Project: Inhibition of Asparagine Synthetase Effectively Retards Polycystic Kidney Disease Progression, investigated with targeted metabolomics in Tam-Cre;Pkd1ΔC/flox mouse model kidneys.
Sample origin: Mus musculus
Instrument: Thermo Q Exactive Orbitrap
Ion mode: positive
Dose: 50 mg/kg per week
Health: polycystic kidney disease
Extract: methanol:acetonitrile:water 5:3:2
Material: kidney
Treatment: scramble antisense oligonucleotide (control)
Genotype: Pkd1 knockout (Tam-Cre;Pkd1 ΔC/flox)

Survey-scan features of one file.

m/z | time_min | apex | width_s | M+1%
318.166 | 0.69 | 4.6e5 | 1 | -
369.590 | 0.69 | 4.4e5 | 1 | -
194.118 | 0.69 | 3.9e5 | 1 | -
136.043 | 0.69 | 3.9e5 | 1 | -
267.134 | 0.69 | 3.8e5 | 1 | -
189.087 | 0.69 | 3.8e5 | 1 | -
171.073 | 0.69 | 3.5e5 | 1 | -
277.032 | 0.69 | 3.1e5 | 1 | -
365.174 | 0.69 | 2.9e5 | 1 | -
187.108 | 0.69 | 2.7e5 | 1 | -
144.066 | 0.69 | 2.7e5 | 2 | -
474.069 | 0.69 | 2.6e5 | 3 | -
483.128 | 0.69 | 2.3e5 | 2 | -
263.016 | 0.69 | 2.0e5 | 1 | -
101.060 | 0.69 | 2.0e5 | 2 | -
273.144 | 0.69 | 1.8e5 | 1 | -
85.029 | 0.69 | 1.8e5 | 2 | -
114.055 | 0.69 | 1.7e5 | 4 | -
217.105 | 0.69 | 1.5e6 | 1 | -
99.512 | 0.69 | 1.0e6 | 1 | -
76.039 | 0.69 | 7.9e5 | 2 | -
261.131 | 0.69 | 6.8e5 | 2 | -
111.020 | 0.69 | 6.8e5 | 2 | -
260.106 | 0.69 | 6.7e5 | 1 | -
84.045 | 0.69 | 5.9e5 | 9 | -
239.149 | 0.69 | 5.2e5 | 3 | -
141.959 | 0.69 | 4.9e5 | 2 | -
182.985 | 0.69 | 4.0e5 | 2 | -
173.079 | 0.69 | 3.8e5 | 2 | -
100.011 | 0.69 | 2.8e5 | 2 | -
115.039 | 0.69 | 1.9e5 | 2 | -
114.091 | 0.69 | 1.3e5 | 2 | -
98.512 | 0.70 | 1.7e6 | 2 | -
188.071 | 0.70 | 1.1e6 | 2 | -
172.977 | 0.70 | 8.9e5 | 2 | -
90.526 | 0.70 | 6.6e5 | 1 | -
220.118 | 0.70 | 6.3e5 | 2 | -
89.507 | 0.70 | 5.2e5 | 2 | -
74.096 | 0.70 | 4.2e5 | 8 | -
359.104 | 0.70 | 3.0e5 | 2 | -
113.964 | 0.70 | 2.8e5 | 1 | -
100.510 | 0.70 | 1.9e5 | 1 | -
111.519 | 0.70 | 1.4e5 | 2 | -
235.165 | 0.70 | 9.8e5 | 2 | 10
258.103 | 0.70 | 3.1e5 | 2 | -
112.018 | 0.70 | 2.9e5 | 2 | -
343.211 | 0.70 | 2.9e5 | 85 | -
163.978 | 0.70 | 2.5e5 | 2 | -
193.930 | 0.70 | 2.1e5 | 2 | -
177.032 | 0.70 | 1.8e5 | 1 | -
240.181 | 0.70 | 1.7e5 | 2 | -
224.948 | 0.70 | 1.4e5 | 1 | -
281.095 | 0.70 | 1.0e5 | 1 | -
94.045 | 0.70 | 8.4e4 | 1 | -
389.132 | 0.70 | 7.8e4 | 1 | -
236.957 | 0.71 | 1.6e5 | 1 | -
129.066 | 0.71 | 7.1e4 | 4 | -
334.036 | 0.71 | 7.1e4 | 3 | -
425.045 | 0.71 | 6.9e4 | 1 | -
164.008 | 0.71 | 6.3e4 | 2 | -
340.081 | 0.71 | 5.8e4 | 3 | -
631.150 | 0.71 | 5.7e4 | 2 | -
195.003 | 0.71 | 3.0e5 | 4 | -
298.036 | 0.71 | 2.2e5 | 2 | -
371.036 | 0.71 | 2.1e5 | 5 | -
405.238 | 0.71 | 1.2e5 | 82 | -
223.999 | 0.71 | 1.0e5 | 2 | -
378.069 | 0.71 | 9.1e4 | 1 | -
562.155 | 0.71 | 8.8e4 | 2 | -
386.026 | 0.71 | 8.5e4 | 2 | -
185.960 | 0.71 | 8.0e4 | 2 | -
347.025 | 0.71 | 7.6e4 | 4 | -
450.058 | 0.71 | 7.1e4 | 2 | -
269.040 | 0.71 | 6.7e4 | 1 | -
221.121 | 0.71 | 6.2e4 | 2 | -
157.026 | 0.71 | 6.1e4 | 4 | -
489.080 | 0.71 | 6.1e4 | 2 | -
169.058 | 0.71 | 5.5e4 | 1 | -
210.977 | 0.71 | 5.2e4 | 2 | -
173.021 | 0.71 | 1.6e6 | 4 | -
325.043 | 0.71 | 6.2e5 | 4 | 13
169.986 | 0.71 | 1.0e5 | 2 | -
100.989 | 0.71 | 9.9e4 | 4 | -
387.010 | 0.71 | 8.9e4 | 3 | -
116.995 | 0.71 | 7.1e4 | 4 | -
243.026 | 0.71 | 6.3e4 | 4 | -
496.051 | 0.71 | 5.3e4 | 2 | -
310.113 | 0.71 | 5.2e4 | 3 | -
113.000 | 0.72 | 8.7e5 | 4 | -
247.058 | 0.72 | 2.4e5 | 4 | -
155.010 | 0.72 | 2.3e5 | 4 | -
744.083 | 0.72 | 1.6e5 | 3 | -
255.065 | 0.72 | 7.0e4 | 2 | -
338.076 | 0.72 | 5.6e4 | 2 | -
84.056 | 0.72 | 5.5e4 | 5 | -
372.545 | 0.72 | 5.6e5 | 3 | 22
140.011 | 0.72 | 1.9e5 | 4 | -
275.053 | 0.72 | 1.8e5 | 4 | -
560.079 | 0.72 | 1.3e5 | 2 | -
386.047 | 0.72 | 7.1e4 | 4 | -
121.072 | 0.72 | 6.2e4 | 3 | -
215.043 | 0.72 | 5.6e4 | 3 | -
100.076 | 0.73 | 6.6e5 | 9 | -
246.170 | 0.73 | 3.0e5 | 3 | -
333.570 | 0.73 | 2.2e5 | 3 | 24
274.015 | 0.73 | 7.2e4 | 4 | -
353.113 | 0.73 | 6.8e4 | 4 | -
86.060 | 0.73 | 5.8e4 | 5 | -
130.159 | 0.73 | 1.0e5 | 4 | -
666.134 | 0.73 | 6.8e4 | 2 | -
187.126 | 0.73 | 6.6e4 | 7 | -
174.953 | 0.74 | 2.3e5 | 6 | -
283.175 | 0.74 | 2.1e5 | 4 | 16
305.157 | 0.74 | 9.3e4 | 4 | -
574.095 | 0.74 | 5.4e4 | 2 | -
187.000 | 0.74 | 5.3e4 | 3 | -
175.090 | 0.75 | 9.3e4 | 81 | -
229.907 | 0.75 | 1.1e5 | 5 | -
192.032 | 0.75 | 2.0e5 | 7 | -
79.021 | 0.75 | 5.7e4 | 4 | -
137.046 | 0.76 | 1.6e6 | 3 | -
210.135 | 0.76 | 1.2e5 | 3 | -
189.087 | 0.76 | 1.1e5 | 2 | -
142.948 | 0.76 | 8.6e4 | 4 | -
270.118 | 0.76 | 5.4e4 | 2 | -
448.291 | 0.76 | 5.1e5 | 3 | 19
284.134 | 0.76 | 2.5e5 | 2 | 12
205.064 | 0.76 | 1.2e5 | 2 | -
113.071 | 0.76 | 9.9e4 | 10 | -
327.201 | 0.76 | 5.3e4 | 3 | -
260.106 | 0.76 | 5.2e4 | 3 | -
172.956 | 0.77 | 6.9e5 | 6 | 5
215.016 | 0.77 | 1.4e5 | 2 | -
149.940 | 0.77 | 1.1e5 | 5 | -
182.104 | 0.77 | 9.1e4 | 2 | -
159.028 | 0.77 | 1.7e5 | 2 | -
131.930 | 0.77 | 1.2e5 | 6 | -
277.032 | 0.77 | 6.8e4 | 2 | -
175.002 | 0.77 | 6.0e4 | 2 | -
176.952 | 0.77 | 5.4e4 | 4 | -
175.955 | 0.78 | 9.0e4 | 5 | -
167.013 | 0.78 | 7.3e4 | 7 | -
85.076 | 0.78 | 6.3e4 | 6 | -
89.507 | 0.79 | 1.5e6 | 1 | -
117.102 | 0.79 | 6.5e4 | 3 | -
105.520 | 0.80 | 1.3e5 | 5 | -
110.522 | 0.80 | 9.2e4 | 1 | -
90.008 | 0.80 | 9.1e4 | 1 | -
110.020 | 0.80 | 1.0e6 | 5 | -
261.491 | 0.80 | 2.5e5 | 4 | 23
88.076 | 0.80 | 1.9e5 | 8 | -
136.062 | 0.80 | 1.5e5 | 11 | -
127.979 | 0.80 | 1.3e5 | 4 | -
168.983 | 0.80 | 1.2e5 | 7 | -
441.188 | 0.80 | 7.8e4 | 6 | 29
229.975 | 0.80 | 5.6e4 | 3 | -
450.019 | 0.80 | 9.6e4 | 3 | -
145.990 | 0.80 | 6.6e4 | 4 | -
428.037 | 0.81 | 8.7e5 | 5 | 12
182.029 | 0.81 | 1.8e5 | 4 | -
285.993 | 0.81 | 8.9e4 | 2 | -
345.894 | 0.81 | 7.5e4 | 5 | -
134.039 | 0.81 | 7.2e4 | 5 | -
144.982 | 0.81 | 1.1e5 | 14 | -
90.008 | 0.81 | 8.5e4 | 2 | -
106.086 | 0.81 | 6.4e4 | 5 | -
106.520 | 0.81 | 6.2e4 | 5 | -
175.942 | 0.82 | 6.4e4 | 5 | -
110.522 | 0.82 | 8.5e4 | 5 | -
177.008 | 0.82 | 5.2e4 | 5 | -
186.009 | 0.83 | 6.3e4 | 5 | -
319.955 | 0.83 | 9.8e4 | 4 | -
98.514 | 0.83 | 5.3e4 | 3 | -
608.089 | 0.85 | 3.3e5 | 11 | 22
185.983 | 0.85 | 1.8e5 | 56 | -
162.967 | 0.85 | 5.5e4 | 19 | -
222.112 | 0.86 | 1.1e5 | 15 | -
224.128 | 0.86 | 8.8e4 | 12 | -
169.036 | 0.86 | 7.1e4 | 2 | -
162.993 | 0.86 | 5.3e4 | 12 | -
100.011 | 0.86 | 7.1e5 | 61 | -
159.969 | 0.86 | 2.8e5 | 60 | -
309.089 | 0.86 | 1.9e5 | 2 | -
179.048 | 0.86 | 1.7e5 | 2 | -
233.059 | 0.86 | 8.1e4 | 2 | -
144.957 | 0.86 | 7.8e4 | 16 | -
278.572 | 0.86 | 7.8e4 | 2 | -
217.003 | 0.86 | 7.4e4 | 3 | -
615.175 | 0.86 | 7.4e4 | 1 | -
77.023 | 0.86 | 6.9e4 | 2 | -
141.959 | 0.87 | 7.3e5 | 69 | 4
148.043 | 0.87 | 4.5e5 | 2 | -
166.053 | 0.87 | 2.9e5 | 2 | -
251.070 | 0.87 | 2.6e5 | 2 | -
150.058 | 0.87 | 2.3e5 | 1 | -
128.951 | 0.87 | 1.3e5 | 12 | -
342.575 | 0.87 | 1.1e5 | 2 | -
247.129 | 0.87 | 5.7e4 | 3 | -
613.159 | 0.87 | 3.5e5 | 1 | 22
290.135 | 0.87 | 2.9e5 | 2 | 10
